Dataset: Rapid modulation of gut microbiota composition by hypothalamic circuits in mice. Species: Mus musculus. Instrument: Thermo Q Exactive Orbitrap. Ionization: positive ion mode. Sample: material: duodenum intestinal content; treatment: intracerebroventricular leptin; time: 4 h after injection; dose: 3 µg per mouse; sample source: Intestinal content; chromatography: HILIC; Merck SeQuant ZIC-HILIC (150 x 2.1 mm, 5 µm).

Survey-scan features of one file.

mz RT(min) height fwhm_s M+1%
97.0760 6.09 7.7e4 17 -
192.0688 6.09 5.9e4 30 -
316.2229 6.09 5.4e4 26 -
123.0854 6.09 5.1e4 30 -
69.0448 6.09 3.8e4 16 -
326.2322 6.09 3.2e4 26 -
386.2897 6.15 6.6e5 13 26
302.2323 6.15 6.4e5 13 -
391.1970 6.15 4.2e5 13 -
410.2896 6.15 3.3e5 13 -
458.3475 6.15 2.7e5 13 30
343.1973 6.15 2.2e5 13 -
654.3450 6.15 1.9e5 13 -
329.1815 6.15 1.8e5 20 -
555.3134 6.15 1.4e5 13 -
185.0743 6.15 1.2e5 13 -
288.1550 6.15 9.9e4 16 -
460.2396 6.15 9.9e4 13 -
544.3110 6.15 5.1e4 16 -
243.1703 6.15 4.8e4 33 -
484.2759 6.15 3.4e4 13 -
214.1437 6.15 3.2e4 46 -
132.1019 6.20 1.5e6 36 -
130.1590 6.20 1.3e6 30 8
384.2739 6.20 1.3e6 13 21
146.9803 6.20 9.2e5 30 -
142.1226 6.20 5.9e5 20 11
72.0808 6.20 4.0e5 26 7
312.2166 6.20 3.9e5 13 21
122.0964 6.20 3.3e5 36 -
205.0818 6.20 2.4e5 13 -
630.3085 6.20 2.3e5 10 -
440.3368 6.20 2.1e5 20 35
310.3100 6.20 1.8e5 16 -
130.1087 6.20 1.7e5 33 -
298.2009 6.20 1.5e5 16 -
370.2584 6.20 1.4e5 13 -
285.2170 6.20 1.2e5 13 -
300.2164 6.20 1.1e5 20 -
550.3518 6.20 5.9e4 26 -
